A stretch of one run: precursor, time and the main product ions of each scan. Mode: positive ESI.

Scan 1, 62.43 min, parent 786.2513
++++, above 50% of base peak: 184.019 / 726.576
++, 5-20%: 503.029 / 601.601 / 602.556 / 644.711 / 645.666 / 667.169 / 725.621 / 727.556 / 767.789
+, below 5%: 185.126 / 281.071 / 355.106 / 394.325 / 429.134 / 577.098 / 603.600 / 643.788 / 688.521 / 697.956 / 728.559 / 741.420 / 743.474 / 768.684 / 769.307

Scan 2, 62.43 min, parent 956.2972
++++, above 50% of base peak: 899.455 / 900.458
++, 5-20%: 100.051 / 237.079 / 788.338 / 843.392 / 844.399
+, below 5%: 99.940 / 109.847 / 120.044 / 239.076 / 388.197 / 531.305 / 787.339 / 797.466 / 823.427 / 824.413

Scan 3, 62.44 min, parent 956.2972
++++, above 50% of base peak: 900.572 / 907.291
+++, 20-50%: 899.546
++, 5-20%: 237.067 / 906.363
+, below 5%: 238.064 / 239.049 / 373.146 / 609.357 / 611.333 / 683.413 / 684.266 / 685.404 / 788.484 / 810.828 / 843.624 / 844.546 / 901.470 / 904.829 / 908.282

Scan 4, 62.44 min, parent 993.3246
++++, above 50% of base peak: 975.163
+++, 20-50%: 493.524 / 797.871 / 810.567 / 869.866 / 879.835 / 917.912
++, 5-20%: 270.243 / 297.043 / 416.218 / 604.780 / 605.428 / 615.995 / 639.182 / 667.630 / 782.027 / 799.059 / 811.745 / 829.764 / 831.802 / 890.324 / 922.239 / 933.736 / 934.748 / 935.472 / 959.393 / 976.067 / 976.892

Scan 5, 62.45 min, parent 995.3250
++++, above 50% of base peak: 506.304 / 543.673 / 681.594 / 694.657 / 729.701 / 813.402 / 833.650 / 864.545 / 879.400 / 885.066 / 934.398 / 936.027 / 949.979 / 976.981 / 977.862
+++, 20-50%: 495.386 / 527.358 / 547.562 / 668.582 / 735.563 / 739.727 / 741.720 / 743.225 / 799.829 / 839.884 / 895.878 / 907.903 / 939.995

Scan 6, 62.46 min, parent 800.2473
++++, above 50% of base peak: 184.008
+++, 20-50%: 659.662
++, 5-20%: 184.854 / 658.615 / 740.552 / 781.762 / 782.835
+, below 5%: 616.690 / 676.614 / 739.693 / 741.571 / 756.480 / 757.642

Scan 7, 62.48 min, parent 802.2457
++++, above 50% of base peak: 184.061 / 759.647
+++, 20-50%: 660.660
++, 5-20%: 185.126 / 355.072 / 371.142 / 661.625 / 678.694 / 679.730 / 742.669 / 743.765 / 758.731 / 783.813 / 784.816
+, below 5%: 414.215 / 429.109 / 442.314 / 445.097 / 481.351 / 491.238 / 506.478 / 509.346 / 619.727 / 639.618 / 659.761 / 677.684 / 740.024 / 742.011

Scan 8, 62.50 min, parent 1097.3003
++++, above 50% of base peak: 835.713 / 1079.196 / 1080.190
+++, 20-50%: 717.770 / 720.553 / 750.843 / 767.558 / 784.724 / 809.759 / 836.656 / 863.012 / 935.686 / 1035.776 / 1048.464
++, 5-20%: 335.357 / 470.360 / 491.353 / 499.344 / 519.205 / 744.079 / 776.955 / 812.389 / 813.462 / 869.818 / 925.906 / 994.654 / 1021.922 / 1036.874

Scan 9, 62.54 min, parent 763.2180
++++, above 50% of base peak: 184.038 / 283.004 / 506.102 / 508.114
+++, 20-50%: 281.007 / 282.033 / 284.009 / 285.030 / 431.091 / 432.127 / 433.109 / 505.167 / 507.100
++, 5-20%: 185.040 / 286.075 / 343.020 / 344.011 / 344.935 / 356.174 / 357.136 / 358.086 / 418.122 / 429.132 / 430.116 / 434.074 / 504.185 / 746.115
+, below 5%: 341.995

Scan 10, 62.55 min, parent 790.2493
++++, above 50% of base peak: 184.067
+++, 20-50%: 185.030
++, 5-20%: 186.026 / 605.731 / 771.742
+, below 5%: 605.112 / 649.649 / 727.214 / 730.816 / 731.695 / 747.591 / 772.818

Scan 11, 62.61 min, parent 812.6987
++++, above 50% of base peak: 184.070 / 627.631 / 794.798
+++, 20-50%: 753.626
++, 5-20%: 632.701 / 650.855 / 795.815
+, below 5%: 208.058 / 508.377 / 514.462 / 528.486 / 605.651 / 606.528 / 608.549 / 629.708 / 669.630 / 671.667 / 714.610 / 725.926 / 752.693 / 754.585 / 777.486

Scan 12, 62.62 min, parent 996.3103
++++, above 50% of base peak: 835.745
+++, 20-50%: 371.176 / 445.105
++, 5-20%: 266.993 / 281.141 / 327.047 / 341.026 / 342.107 / 355.064 / 356.099 / 372.137 / 389.341 / 429.071 / 430.162 / 446.098 / 519.293 / 520.326 / 775.971 / 813.788 / 978.918 / 979.998
+, below 5%: 529.363 / 781.852 / 815.072 / 881.767 / 885.777 / 892.189 / 937.746

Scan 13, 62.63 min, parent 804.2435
++++, above 50% of base peak: 183.982 / 420.330 / 745.560 / 760.595 / 761.577
+++, 20-50%: 385.279 / 744.647 / 786.783
++, 5-20%: 184.980 / 186.017 / 357.054 / 371.229 / 373.047 / 414.307 / 619.505 / 620.726 / 662.643 / 663.681 / 679.682 / 680.782 / 681.628 / 727.097 / 755.389 / 759.697 / 769.145 / 785.944 / 787.624
+, below 5%: 605.669

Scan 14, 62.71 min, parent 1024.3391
++++, above 50% of base peak: 371.083 / 429.125 / 835.831 / 1005.903 / 1006.879
+++, 20-50%: 281.044 / 341.085 / 355.057 / 389.302 / 415.276 / 434.366 / 445.045 / 447.345 / 743.323 / 836.849 / 862.782 / 925.892 / 963.359 / 964.593 / 965.935 / 980.118 / 992.943 / 1007.846
++, 5-20%: 317.193 / 746.599 / 801.061 / 904.003 / 989.168

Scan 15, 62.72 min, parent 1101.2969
++++, above 50% of base peak: 1083.106 / 1084.011
+++, 20-50%: 430.172 / 491.236 / 503.109 / 563.126 / 797.265 / 809.905 / 836.639 / 845.659 / 1018.584 / 1037.673 / 1041.077 / 1041.893 / 1067.311 / 1071.960
++, 5-20%: 403.215 / 429.257 / 504.152 / 772.988 / 783.689 / 802.285 / 840.053 / 911.583 / 937.477 / 949.707 / 950.831 / 955.729

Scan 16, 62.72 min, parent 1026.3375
++++, above 50% of base peak: 402.283 / 1008.076 / 1009.091
+++, 20-50%: 371.074 / 389.294 / 403.230 / 445.257 / 521.324 / 647.602 / 769.090 / 907.185 / 942.017 / 965.832 / 966.736 / 990.934
++, 5-20%: 357.203 / 384.346 / 415.421 / 745.534 / 757.540 / 770.621 / 870.661 / 909.155 / 913.958 / 927.373 / 928.880 / 981.901 / 996.568

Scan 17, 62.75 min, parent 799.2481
++++, above 50% of base peak: 184.033
+++, 20-50%: 657.641 / 739.683
++, 5-20%: 265.219 / 615.737 / 616.691 / 617.689 / 618.772 / 658.685 / 740.589 / 755.642 / 781.143 / 781.856
+, below 5%: 184.986 / 364.662 / 525.367 / 531.491 / 581.814 / 605.334 / 634.893 / 635.950 / 636.836 / 656.616 / 685.641 / 723.182 / 736.017 / 753.937 / 756.574

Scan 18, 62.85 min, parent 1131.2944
++++, above 50% of base peak: 355.031 / 371.183 / 445.090
+++, 20-50%: 266.968 / 281.061 / 340.954 / 341.999 / 356.036 / 357.038 / 373.075 / 429.171 / 430.064 / 431.049 / 446.211 / 447.139
++, 5-20%: 265.199 / 267.985 / 282.069 / 325.045 / 342.971 / 372.243 / 503.197 / 504.228 / 505.091 / 519.234 / 520.247 / 1013.910 / 1114.151

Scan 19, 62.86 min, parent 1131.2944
++++, above 50% of base peak: 355.025 / 356.019 / 371.143 / 429.096 / 445.105 / 446.119
+++, 20-50%: 267.004 / 280.992 / 340.971 / 372.013 / 430.152
++, 5-20%: 267.971 / 282.000 / 285.052 / 324.867 / 341.982 / 415.046 / 503.180 / 504.167 / 519.095 / 520.221 / 835.660 / 837.742 / 1070.855 / 1113.083
+, below 5%: 250.906 / 1072.704 / 1114.064

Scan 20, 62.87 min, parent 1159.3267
++++, above 50% of base peak: 355.035 / 429.110 / 1111.224
+++, 20-50%: 341.040 / 503.166 / 1125.428
++, 5-20%: 266.896 / 281.010 / 371.121 / 445.126 / 577.108 / 651.173 / 1109.721
+, below 5%: 248.981 / 251.024 / 295.142 / 324.998 / 326.954 / 342.032 / 369.124 / 372.092 / 415.076 / 873.190 / 1094.819 / 1095.446 / 1124.386 / 1141.891 / 1142.867

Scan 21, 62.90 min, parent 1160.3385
++++, above 50% of base peak: 1113.140
+++, 20-50%: 355.051 / 429.067 / 1127.299
++, 5-20%: 280.996 / 341.071 / 342.083 / 356.049 / 357.146 / 430.120 / 431.165 / 503.135 / 504.138 / 505.132 / 1113.835
+, below 5%: 266.969 / 282.054 / 325.066 / 371.072 / 446.248 / 577.326 / 875.013 / 1083.251 / 1097.321 / 1110.106 / 1111.441 / 1126.172 / 1144.102

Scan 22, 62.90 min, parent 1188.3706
++++, above 50% of base peak: 355.055 / 429.132 / 430.062 / 1112.362
+++, 20-50%: 281.119 / 341.077 / 356.028 / 503.094 / 504.165 / 1126.299
++, 5-20%: 265.984 / 266.957 / 324.987 / 342.145 / 356.888 / 371.213 / 372.154 / 445.149 / 446.188 / 519.216 / 577.226 / 578.192 / 651.774 / 1111.555 / 1129.751 / 1171.327
+, below 5%: 845.631 / 1052.333

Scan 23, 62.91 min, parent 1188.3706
++++, above 50% of base peak: 355.091 / 429.185
+++, 20-50%: 281.084 / 341.008 / 503.083 / 1111.207 / 1125.553
++, 5-20%: 267.053 / 369.225 / 371.103 / 445.170 / 577.331 / 650.974 / 1124.835
+, below 5%: 251.026 / 295.066 / 325.153 / 355.959 / 415.046 / 503.783 / 519.288 / 576.647 / 681.285 / 1109.510 / 1128.741 / 1152.248 / 1169.485 / 1170.109

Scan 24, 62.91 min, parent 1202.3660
++++, above 50% of base peak: 475.433 / 613.607 / 773.393 / 809.839 / 810.800 / 836.917 / 879.708 / 885.922 / 945.648 / 986.031 / 1028.039 / 1060.896 / 1070.049 / 1121.351 / 1152.375 / 1185.329
+++, 20-50%: 400.938 / 457.090 / 569.482 / 695.688 / 713.212 / 729.411 / 835.923 / 863.287 / 921.999 / 997.873 / 1012.055 / 1083.715

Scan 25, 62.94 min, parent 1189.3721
++++, above 50% of base peak: 355.154 / 357.099 / 429.055 / 430.128 / 431.134 / 1114.081
+++, 20-50%: 281.124 / 341.052 / 356.107 / 503.123 / 504.464 / 505.285 / 1128.252
++, 5-20%: 251.119 / 267.093 / 269.039 / 282.054 / 283.084 / 342.010 / 343.097 / 358.106 / 371.171 / 372.171 / 432.136 / 445.107 / 448.187 / 506.292 / 563.806

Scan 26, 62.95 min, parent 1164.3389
++++, above 50% of base peak: 1115.270
+++, 20-50%: 1129.404
++, 5-20%: 281.016 / 283.033 / 341.037 / 343.171 / 355.149 / 356.078 / 357.140 / 429.133 / 430.087 / 431.092 / 432.149 / 433.129 / 505.117 / 1113.944
+, below 5%: 269.098 / 282.174 / 342.116 / 358.103 / 447.208 / 503.020 / 504.241 / 506.200 / 507.185 / 522.229 / 579.194 / 875.046

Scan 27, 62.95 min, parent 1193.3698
++++, above 50% of base peak: 355.185 / 356.135 / 358.127 / 429.110 / 431.092 / 432.203 / 1116.326 / 1130.443
+++, 20-50%: 267.133 / 281.124 / 282.039 / 283.019 / 341.094 / 344.073 / 357.103 / 371.197 / 430.140 / 433.237 / 504.171 / 506.227 / 507.084 / 1115.408 / 1150.925 / 1175.226 / 1176.111
++, 5-20%: 269.008 / 417.148 / 894.295

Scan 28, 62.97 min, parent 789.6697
++++, above 50% of base peak: 184.024
++, 5-20%: 185.006 / 771.778
+, below 5%: 186.000 / 770.739

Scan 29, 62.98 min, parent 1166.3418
++++, above 50% of base peak: 113.012 / 126.910 / 139.910 / 202.817 / 230.831 / 254.970 / 312.303 / 373.056 / 373.435 / 412.193 / 518.044 / 544.816 / 668.153 / 828.169 / 931.142 / 1079.331 / 1159.583

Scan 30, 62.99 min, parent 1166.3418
++++, above 50% of base peak: 1117.293
+++, 20-50%: 357.021 / 1116.541 / 1131.389
++, 5-20%: 341.159 / 355.143 / 356.109 / 358.140 / 359.161 / 429.117 / 430.285 / 431.129 / 432.145 / 433.184 / 434.206 / 504.687 / 506.140 / 507.319 / 1115.739 / 1132.361

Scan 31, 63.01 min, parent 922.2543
++++, above 50% of base peak: 237.037
++, 5-20%: 207.055 / 281.118 / 311.077 / 341.075 / 355.056 / 371.083 / 385.183 / 429.095 / 445.163 / 459.223 / 607.213
+, below 5%: 266.968 / 415.014 / 503.149 / 519.194 / 533.203 / 836.713 / 863.684 / 889.311 / 890.255 / 903.796 / 904.759

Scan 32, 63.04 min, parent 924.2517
++++, above 50% of base peak: 237.079
+++, 20-50%: 238.079
++, 5-20%: 239.076 / 271.965 / 311.092 / 347.976 / 531.239 / 630.643 / 674.144 / 686.242 / 741.024 / 895.928
+, below 5%: 99.016 / 156.887 / 194.793 / 301.881 / 599.382

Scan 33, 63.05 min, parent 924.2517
++++, above 50% of base peak: 237.137
+++, 20-50%: 237.997 / 239.136
++, 5-20%: 281.072 / 311.133 / 312.293 / 313.166 / 355.163 / 357.062 / 371.086 / 372.139 / 429.076 / 431.150 / 445.012 / 446.103 / 447.197 / 905.822
+, below 5%: 208.136 / 266.937 / 282.025 / 341.133 / 356.180 / 373.163 / 430.204 / 459.256 / 504.161 / 609.245 / 892.109

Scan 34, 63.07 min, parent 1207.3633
++++, above 50% of base peak: 285.017 / 591.506 / 798.672 / 889.007 / 918.762 / 949.995 / 1038.734 / 1142.844 / 1146.604 / 1147.251 / 1175.384
+++, 20-50%: 327.007 / 565.291 / 823.967 / 952.300 / 1130.227 / 1189.994

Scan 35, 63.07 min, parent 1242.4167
++++, above 50% of base peak: 835.990 / 1225.661
+++, 20-50%: 341.020 / 373.231 / 810.657 / 823.108 / 837.095 / 904.733 / 939.161 / 967.783 / 1007.865 / 1082.914 / 1113.951 / 1172.074 / 1175.415 / 1183.041 / 1199.309 / 1206.828 / 1211.584 / 1214.884
++, 5-20%: 283.348 / 353.195 / 768.682 / 933.829 / 1106.226 / 1184.072 / 1185.142 / 1213.589

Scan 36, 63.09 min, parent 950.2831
++++, above 50% of base peak: 810.675 / 931.895
+++, 20-50%: 873.323 / 890.746 / 891.917 / 932.854
++, 5-20%: 315.260 / 588.537 / 638.890 / 665.589 / 785.633 / 787.668 / 801.028 / 809.596 / 811.787 / 812.961 / 815.748 / 826.965 / 830.710 / 846.951 / 847.589 / 865.725 / 868.453 / 886.785 / 889.941 / 892.864 / 913.973 / 922.145

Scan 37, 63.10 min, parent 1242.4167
++++, above 50% of base peak: 1182.196 / 1183.187 / 1224.265
+++, 20-50%: 611.471 / 693.423 / 769.809 / 835.849 / 837.187 / 1101.989 / 1210.014 / 1225.222
++, 5-20%: 509.549 / 549.996 / 578.557 / 676.675 / 707.582 / 714.758 / 885.077 / 894.823 / 955.609 / 964.074 / 1012.866 / 1030.947 / 1086.117 / 1099.989 / 1156.839 / 1183.957 / 1188.295

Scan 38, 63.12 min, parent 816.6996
++++, above 50% of base peak: 184.034
++, 5-20%: 185.042 / 797.810 / 798.779
+, below 5%: 186.007 / 631.689 / 756.899 / 757.691 / 773.703

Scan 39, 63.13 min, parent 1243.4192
++++, above 50% of base peak: 660.719 / 836.760 / 926.862 / 1091.198 / 1101.931 / 1142.361 / 1185.153 / 1227.386 / 1228.197
+++, 20-50%: 615.193 / 643.290 / 776.009 / 828.954 / 880.476 / 1164.722 / 1213.878
++, 5-20%: 580.850 / 698.231 / 776.733

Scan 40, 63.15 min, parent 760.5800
++++, above 50% of base peak: 184.017
+++, 20-50%: 619.648
++, 5-20%: 281.032 / 282.014 / 283.004 / 392.281 / 393.241 / 394.310 / 429.102 / 431.083 / 503.139 / 504.175 / 505.125 / 742.791
+, below 5%: 340.891 / 343.081 / 364.281 / 365.277 / 367.312 / 368.357 / 369.271 / 391.259 / 396.374 / 420.248 / 421.308 / 422.377 / 430.173 / 496.367

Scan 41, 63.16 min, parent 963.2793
++++, above 50% of base peak: 945.908 / 946.961
+++, 20-50%: 802.055 / 802.728 / 882.788 / 901.014 / 904.083 / 919.074 / 928.865 / 947.870
++, 5-20%: 317.114 / 426.147 / 551.512 / 602.436 / 655.328 / 714.759 / 767.567 / 781.784 / 793.815 / 798.597 / 810.029 / 816.278 / 817.479 / 838.866 / 872.898 / 875.692 / 887.023 / 889.556

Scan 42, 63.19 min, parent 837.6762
++++, above 50% of base peak: 777.854 / 778.639
++, 5-20%: 777.121
+, below 5%: 652.686 / 653.687 / 654.703

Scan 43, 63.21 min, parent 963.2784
++++, above 50% of base peak: 903.722 / 944.891 / 945.824
+++, 20-50%: 712.120 / 875.681 / 881.884 / 899.923 / 927.916 / 946.777
++, 5-20%: 574.652 / 623.603 / 681.831 / 757.832 / 779.765 / 780.878 / 800.897 / 809.673 / 817.937 / 858.593 / 871.841 / 879.676 / 889.101 / 900.828 / 902.045 / 902.731 / 904.647 / 917.028 / 918.138

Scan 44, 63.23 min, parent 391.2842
++++, above 50% of base peak: 148.985 / 279.132
+++, 20-50%: 113.109 / 166.967
++, 5-20%: 261.222 / 373.359
+, below 5%: 233.269 / 251.165 / 280.022 / 292.311 / 293.366 / 294.318 / 328.265 / 346.361 / 355.316 / 374.256

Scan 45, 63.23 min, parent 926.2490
++++, above 50% of base peak: 237.069 / 238.055 / 239.059 / 866.656
+++, 20-50%: 431.178 / 908.116 / 908.910
++, 5-20%: 207.098 / 240.045 / 241.156 / 267.006 / 283.121 / 311.051 / 312.169 / 313.139 / 357.066 / 372.200 / 373.045 / 429.192 / 432.218 / 446.132 / 535.283 / 609.335 / 628.514 / 630.469 / 841.771 / 865.720 / 867.681

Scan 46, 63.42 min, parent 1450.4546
++++, above 50% of base peak: 1450.468
+++, 20-50%: 875.453 / 1013.379 / 1049.453 / 1124.756 / 1181.442 / 1360.470 / 1388.103 / 1391.079 / 1432.381 / 1433.240 / 1434.191
++, 5-20%: 558.609 / 847.522 / 849.816 / 873.366 / 876.659 / 1166.511 / 1393.252

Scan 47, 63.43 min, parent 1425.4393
++++, above 50% of base peak: 1408.510
+++, 20-50%: 1294.181
++, 5-20%: 622.299 / 789.694 / 804.611 / 814.441 / 1122.221 / 1186.297 / 1366.532 / 1367.406 / 1372.660 / 1380.475 / 1394.340 / 1395.503
+, below 5%: 776.779

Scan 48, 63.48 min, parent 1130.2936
++++, above 50% of base peak: 355.025 / 371.030 / 429.078 / 445.122
+++, 20-50%: 280.962 / 340.959 / 519.077
++, 5-20%: 250.839 / 266.950 / 324.909 / 327.006 / 503.060 / 593.223
+, below 5%: 248.876 / 264.961 / 268.968 / 294.979 / 342.223 / 355.886 / 359.112 / 373.084 / 415.042 / 430.045 / 443.996 / 815.336 / 836.072 / 1112.071 / 1113.391

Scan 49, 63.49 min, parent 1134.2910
++++, above 50% of base peak: 355.082 / 356.103 / 357.035 / 371.098 / 372.082 / 373.083 / 429.184 / 431.152 / 445.137 / 447.240
+++, 20-50%: 266.874 / 269.020 / 281.139 / 283.073 / 341.064 / 342.062 / 342.990 / 344.175 / 358.067 / 374.113 / 430.116 / 446.119 / 448.157 / 521.234 / 1116.222
++, 5-20%: 433.199 / 449.110 / 520.419

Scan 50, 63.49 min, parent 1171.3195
++++, above 50% of base peak: 705.715 / 780.993 / 987.198 / 1154.225 / 1155.123
+++, 20-50%: 375.378 / 452.347 / 489.336 / 649.064 / 733.723 / 756.705 / 778.741 / 792.564 / 816.910 / 827.717 / 833.788 / 835.688 / 836.789 / 837.799 / 891.815 / 971.966 / 1000.895 / 1026.220 / 1086.711 / 1094.347 / 1112.764 / 1115.071 / 1127.750

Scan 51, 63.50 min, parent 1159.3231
++++, above 50% of base peak: 340.992 / 355.022 / 356.080 / 371.131 / 430.200 / 445.144 / 446.186 / 1141.953
+++, 20-50%: 266.944 / 281.082 / 342.041 / 372.089 / 429.217 / 504.225 / 519.179 / 810.833 / 835.817 / 907.597 / 908.721 / 918.697 / 996.786 / 1096.201 / 1099.290 / 1126.944 / 1140.826
++, 5-20%: 415.036 / 772.787 / 839.730

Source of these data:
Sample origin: Mus musculus
Instrument: LTQ Orbitrap Velos Pro
Method: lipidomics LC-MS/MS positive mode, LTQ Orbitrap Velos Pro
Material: lung
Time: 1 days
Study: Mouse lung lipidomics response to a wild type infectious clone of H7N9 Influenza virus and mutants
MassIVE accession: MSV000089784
